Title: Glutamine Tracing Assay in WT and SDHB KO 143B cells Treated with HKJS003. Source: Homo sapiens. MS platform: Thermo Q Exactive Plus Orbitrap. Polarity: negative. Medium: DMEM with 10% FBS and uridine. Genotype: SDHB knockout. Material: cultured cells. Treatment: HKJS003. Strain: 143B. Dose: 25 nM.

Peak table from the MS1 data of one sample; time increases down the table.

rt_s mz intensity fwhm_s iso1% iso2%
819 215.068 5.1e4 6 - -
819 108.032 5.0e4 20 - -
819 174.041 4.8e4 20 - -
819 141.066 4.5e4 15 - -
823 207.088 5.2e4 22 - -
823 99.044 4.6e4 12 - -
826 200.173 5.1e4 65 - -
826 127.039 4.6e4 9 - -
828 117.020 1.4e5 6 - -
828 115.029 7.9e4 19 - -
828 178.073 6.0e4 26 - -
829 140.071 4.5e4 6 - -
830 176.941 5.7e4 78 - -
833 117.020 2.2e5 6 - -
833 232.084 1.1e5 3 - -
833 229.084 1.1e5 6 - -
833 118.004 9.0e4 6 - -
833 223.074 7.8e4 3 - -
833 212.057 7.4e4 42 - -
833 267.100 7.0e4 6 - -
833 172.070 6.0e4 16 - -
833 222.078 5.8e4 3 - -
833 259.095 5.1e4 22 - -
833 271.095 4.9e4 13 - -
833 238.073 4.8e4 4 - -
833 242.068 4.7e4 4 - -
833 226.110 4.6e4 7 - -
833 294.111 4.6e4 4 - -
835 197.082 4.7e4 30 - -
835 160.892 4.5e4 13 - -
836 140.071 4.8e4 10 - -
839 127.039 5.6e4 29 - -
839 131.090 5.3e4 26 - -
842 197.058 5.8e4 12 - -
844 201.089 5.5e4 13 - -
845 169.051 1.2e5 48 - -
845 79.029 7.8e4 78 - -
845 115.029 5.7e4 13 - -
845 178.073 5.7e4 23 - -
845 187.073 5.6e4 7 - -
845 126.019 5.5e4 46 - -
845 108.032 5.2e4 16 - -
845 84.027 4.7e4 17 - -
845 149.060 4.7e4 12 - -
845 119.043 4.6e4 9 - -
845 196.928 4.6e4 10 - -
846 117.020 2.0e5 16 - -
846 135.019 1.3e5 49 - -
846 76.003 1.3e5 32 - -
846 217.073 1.0e5 80 - -
846 199.073 9.9e4 80 - -
846 220.084 7.3e4 25 - -
846 118.004 7.0e4 15 - -
846 92.032 6.6e4 48 - -
846 129.029 6.6e4 77 - -
846 109.003 6.2e4 7 - -
846 174.041 6.2e4 41 - -
846 122.071 5.9e4 22 - -
846 153.066 5.4e4 13 - -
846 163.051 5.4e4 30 - -
846 131.043 5.2e4 7 - -
846 164.057 5.2e4 9 - -
846 106.043 4.8e4 6 - -
848 168.041 6.8e4 25 - -
848 94.040 6.2e4 19 - -
848 206.068 6.2e4 6 - -
849 158.046 2.2e5 49 - -
849 225.089 1.7e5 29 4 21
849 133.059 1.6e5 57 - -
849 89.013 1.4e5 58 - -
849 199.062 1.4e5 49 - -
849 158.071 1.3e5 51 - -
849 146.054 1.3e5 49 - -
849 211.073 1.3e5 39 - -
849 155.036 1.2e5 23 - -
849 176.082 1.1e5 49 - -
849 162.030 1.1e5 15 - -
849 172.051 1.1e5 49 - -
849 230.105 1.0e5 41 5 -
849 241.084 1.0e5 26 - -
849 143.035 1.0e5 44 - -
849 237.089 9.2e4 38 - -
849 132.039 9.1e4 16 - -
849 190.062 9.0e4 16 - -
849 253.085 8.4e4 13 - -
849 215.093 8.2e4 42 - -
849 242.105 8.1e4 29 - -
849 240.089 7.8e4 44 - -
849 230.068 7.6e4 15 - -
849 172.070 7.2e4 32 - -
849 158.054 7.1e4 12 - -
849 181.051 6.9e4 9 - -
849 231.089 6.8e4 8 - -
849 135.038 6.7e4 39 - -
849 218.104 6.3e4 52 - -
849 99.044 6.1e4 22 - -
849 186.067 6.0e4 48 - -
849 252.101 5.5e4 12 - -
849 150.001 5.4e4 109 - -
849 229.073 5.2e4 25 - -
849 239.069 5.1e4 10 - -
849 251.105 5.0e4 26 - -
849 140.965 4.8e4 39 - -
849 141.055 4.6e4 9 - -
849 211.134 4.5e4 12 - -
849 186.041 4.5e4 6 - -
851 146.046 6.4e4 33 - -
851 136.014 4.9e4 22 - -
852 74.992 1.3e5 78 - -
854 151.039 4.9e4 41 - -
855 87.039 4.7e4 10 - -
855 219.007 4.7e4 13 - -
857 94.003 2.3e5 15 - -
857 141.066 5.7e4 84 - -
857 160.070 5.2e4 7 - -
858 177.041 1.2e5 86 - -
858 207.088 7.3e4 49 - -
858 119.035 6.3e4 26 - -
858 197.083 5.7e4 20 - -
858 206.068 5.3e4 23 - -
858 215.057 4.7e4 15 - -
858 131.090 4.5e4 25 - -
859 189.041 7.7e4 70 - -
859 188.093 7.7e4 26 - -
859 187.073 5.2e4 17 - -
859 217.084 4.8e4 16 - -
859 149.060 4.5e4 15 - -
861 117.020 1.9e5 13 - -
861 158.035 1.4e5 41 - -
861 159.030 1.4e5 41 - -
861 132.019 1.2e5 64 - -
861 104.024 1.2e5 23 - -
861 137.046 1.1e5 41 - -
861 107.037 1.0e5 10 - -
861 148.062 9.9e4 58 - -
861 215.093 8.6e4 23 - -
861 201.089 7.6e4 6 - -
861 170.046 7.6e4 49 - -
861 115.050 7.5e4 84 - -
861 212.057 6.9e4 26 - -
861 180.041 6.5e4 22 - -
861 182.056 6.5e4 32 - -
861 109.003 6.4e4 10 - -
861 149.082 6.4e4 17 - -
861 192.077 6.2e4 65 - -
861 137.054 5.9e4 33 - -
861 112.003 5.5e4 28 - -
861 181.072 5.2e4 6 - -
861 176.065 5.2e4 15 - -
861 130.058 4.7e4 6 - -
861 188.939 4.6e4 17 - -
861 95.060 4.5e4 10 - -
861 139.975 4.5e4 30 - -
862 84.989 4.8e4 17 - -
865 212.094 1.4e5 78 - -
865 126.019 6.6e4 19 - -
867 156.056 1.4e5 58 - -
867 176.057 1.2e5 55 - -
867 255.100 1.2e5 4 - -
867 84.019 1.1e5 26 - -
867 149.054 9.1e4 78 - -
867 180.077 9.1e4 73 - -
867 123.038 6.7e4 39 - -
867 221.068 6.3e4 4 - -
867 153.066 5.9e4 9 - -
867 164.057 5.7e4 6 - -
867 178.073 5.0e4 7 - -
867 256.096 4.6e4 4 - -
868 160.892 5.4e4 103 - -
870 90.922 5.9e4 134 - -
871 117.020 1.4e5 10 - -
871 188.939 4.6e4 12 - -
873 187.073 4.9e4 6 - -
874 154.959 5.6e4 36 - -
874 101.018 5.2e4 26 - -
874 199.097 5.0e4 52 - -
874 186.157 5.0e4 39 - -
874 108.933 4.6e4 6 - -
875 188.093 6.2e4 25 - -
875 164.065 5.8e4 19 - -
875 169.123 5.0e4 87 - -
875 135.038 4.8e4 19 - -
875 172.105 4.8e4 33 - -
877 206.163 4.9e4 10 - -
880 156.894 5.3e4 7 - -
883 130.094 5.3e4 12 - -
883 182.056 5.1e4 17 - -
884 117.020 1.5e5 9 - -
884 160.062 1.4e5 78 - -
884 104.024 7.2e4 19 - -
884 146.046 7.1e4 13 - -
884 158.054 6.7e4 12 - -
884 126.019 6.0e4 55 - -
884 94.040 5.2e4 13 - -
884 178.073 5.0e4 13 - -
884 125.060 4.7e4 16 - -
884 196.928 4.5e4 7 - -
884 93.045 4.5e4 7 - -
884 140.034 4.5e4 30 - -
886 90.026 5.2e4 125 - -
886 201.089 4.8e4 23 - -
887 150.001 6.3e4 16 - -
887 176.941 5.3e4 19 - -
891 117.020 2.7e5 4 - -
891 76.003 1.3e5 6 - -
891 226.073 1.2e5 3 - -
891 107.037 1.1e5 17 - -
891 123.030 1.1e5 6 - -
891 84.019 1.1e5 20 - -
891 117.045 7.9e4 35 - -
891 123.038 6.5e4 13 - -
891 139.014 5.4e4 15 - -
891 167.045 5.0e4 17 - -
891 221.068 4.9e4 5 - -
893 194.939 5.3e4 67 - -
893 133.991 4.8e4 23 - -
894 156.066 4.8e4 68 - -
896 127.039 5.5e4 54 - -
896 118.050 4.6e4 13 - -
896 186.157 4.5e4 16 - -
896 99.008 4.5e4 51 - -
897 131.090 5.1e4 67 - -
897 151.039 4.6e4 12 - -
899 117.020 1.8e5 7 - -
899 97.003 5.7e4 9 - -
899 101.018 4.6e4 17 - -
900 228.089 1.8e5 5 - -
900 174.067 1.8e5 9 - -
900 196.062 1.7e5 6 - -
900 243.100 1.1e5 6 - -
900 185.046 1.0e5 65 - -
900 218.068 9.9e4 7 - -
900 147.055 8.8e4 16 - -
900 170.046 8.6e4 7 - -
900 118.004 7.8e4 6 - -
900 219.088 7.7e4 9 - -
900 246.100 7.4e4 6 - -
900 220.084 7.2e4 7 - -
900 192.077 7.0e4 9 - -
900 115.029 6.9e4 16 - -
900 180.077 6.9e4 7 - -
900 182.046 6.7e4 32 - -
900 189.041 6.5e4 13 - -
900 212.057 6.2e4 23 - -
900 258.100 6.0e4 6 - -
900 234.100 5.8e4 4 - -
900 227.068 5.7e4 6 - -
900 215.068 5.4e4 9 - -
900 197.083 5.4e4 12 - -
900 252.101 5.3e4 6 - -
900 163.050 5.3e4 23 - -
900 180.041 5.2e4 6 - -
900 207.088 5.0e4 9 - -
900 222.078 4.9e4 4 - -
900 174.041 4.8e4 9 - -
900 194.057 4.7e4 9 - -
903 76.003 8.7e4 32 - -
903 118.050 4.9e4 51 - -
906 201.089 4.5e4 9 - -
907 150.001 7.1e4 28 - -
907 130.050 5.2e4 38 - -
910 117.020 1.3e5 4 - -
910 115.029 7.3e4 6 - -
910 188.094 5.4e4 9 - -
910 135.038 5.2e4 9 - -
910 96.044 4.9e4 78 - -
910 254.105 4.7e4 4 - -
910 215.068 4.5e4 6 - -
912 97.003 5.5e4 7 - -
912 116.079 5.0e4 128 - -
915 141.055 5.0e4 9 - -
915 111.008 4.7e4 45 - -
916 169.051 7.2e4 9 - -
916 172.105 4.8e4 46 - -
916 153.066 4.5e4 28 - -
918 117.019 1.3e5 7 - -
918 158.072 8.2e4 9 - -
918 136.961 4.7e4 32 - -
919 169.123 4.8e4 28 - -
922 117.020 1.3e5 6 - -
922 155.036 5.6e4 19 - -
922 151.039 5.3e4 55 - -
922 117.045 5.0e4 9 - -
922 199.097 5.0e4 62 - -
923 186.157 4.6e4 19 - -
926 123.030 8.3e4 29 - -
928 130.058 4.9e4 35 - -
929 294.831 6.3e4 180 13 -
929 140.071 5.6e4 84 - -
929 168.102 5.2e4 16 - -
931 185.046 7.7e4 7 - -
931 190.062 7.3e4 7 - -
931 215.093 6.8e4 25 - -
931 218.068 6.6e4 7 - -
931 169.051 6.4e4 7 - -
931 172.051 6.3e4 7 - -
931 84.027 4.9e4 12 - -
931 192.077 4.8e4 6 - -
931 88.003 4.7e4 35 - -
931 218.104 4.6e4 7 - -
931 182.046 4.6e4 6 - -
932 164.065 5.3e4 7 - -
932 188.939 4.8e4 67 - -
933 156.066 5.1e4 10 - -
935 149.060 4.9e4 7 - -
935 111.008 4.5e4 16 - -
936 143.045 4.7e4 16 - -
938 194.939 5.7e4 25 - -
939 220.084 5.9e4 7 - -
941 117.020 1.8e5 10 - -
941 225.089 1.2e5 4 - -
941 232.084 1.2e5 3 - -
941 229.084 9.7e4 3 - -
941 237.089 8.8e4 3 - -
941 259.095 6.5e4 3 - -
941 234.100 5.3e4 4 - -
941 116.923 4.6e4 13 - -
942 186.157 5.1e4 46 - -
942 180.989 4.8e4 19 - -
944 159.893 4.9e4 32 - -
945 146.046 5.5e4 9 - -
947 176.082 8.2e4 28 - -
947 172.051 7.8e4 9 - -
947 143.035 7.5e4 15 - -
947 189.041 7.2e4 12 - -
947 182.047 6.9e4 12 - -
947 192.077 6.8e4 16 - -
947 118.004 6.6e4 10 - -
947 220.084 6.5e4 6 - -
947 132.039 5.8e4 7 - -
947 231.089 5.0e4 6 - -
948 130.094 6.5e4 80 - -
948 122.987 5.6e4 61 - -
948 130.058 5.5e4 15 - -
948 167.045 5.3e4 16 - -
951 117.019 1.3e5 4 - -
952 128.913 5.3e4 25 - -
954 133.065 5.7e4 106 - -
954 130.050 4.8e4 15 - -
958 117.019 2.7e5 6 - -
958 228.089 2.2e5 3 - -
958 169.051 1.4e5 4 - -
958 226.073 1.1e5 3 - -
958 218.068 9.8e4 16 - -
958 212.057 9.4e4 4 - -
958 220.084 9.2e4 3 - -
958 219.088 9.1e4 23 - -
958 215.093 8.7e4 6 - -
958 143.035 7.9e4 6 - -
958 115.029 7.9e4 4 - -
958 227.069 6.8e4 3 - -
958 132.039 6.6e4 9 - -
958 182.047 6.2e4 6 - -
958 234.100 6.1e4 4 - -
958 137.054 5.3e4 16 - -
958 231.100 5.3e4 4 - -
958 227.094 4.9e4 4 - -
958 106.048 4.7e4 7 - -
958 147.019 4.6e4 7 - -
963 169.086 6.3e4 163 - -
963 151.039 5.3e4 9 - -
965 99.008 5.3e4 60 - -
965 194.939 4.6e4 20 - -
968 101.018 5.4e4 15 - -
968 128.913 5.2e4 20 - -
970 174.041 7.5e4 6 - -
970 135.038 6.8e4 6 - -
970 200.173 5.3e4 81 - -
970 106.036 5.1e4 9 - -
970 163.051 5.0e4 12 - -
970 222.078 4.6e4 4 - -
970 174.030 4.6e4 7 - -
971 199.097 5.1e4 32 - -
973 195.033 5.0e4 9 - -
974 137.071 5.2e4 10 - -
974 125.071 4.9e4 15 - -
974 127.039 4.6e4 9 - -
976 84.027 7.2e4 22 - -
976 188.094 6.8e4 22 - -
976 109.003 6.7e4 20 - -
976 140.071 5.2e4 22 - -
976 112.998 5.0e4 6 - -
976 156.066 4.8e4 15 - -
976 131.043 4.8e4 9 - -
976 238.085 4.5e4 4 - -
976 95.060 4.5e4 6 - -
978 219.007 5.7e4 35 - -
978 150.001 5.3e4 54 - -
980 133.065 6.3e4 26 - -
981 181.072 7.1e4 15 - -
981 158.054 7.0e4 9 - -
981 187.073 6.7e4 7 - -
981 122.071 6.7e4 25 - -
981 106.048 5.2e4 9 - -
981 137.071 4.7e4 6 - -
981 121.059 4.7e4 7 - -
983 143.045 5.6e4 38 - -
983 140.034 4.9e4 7 - -
987 233.104 5.2e4 4 - -
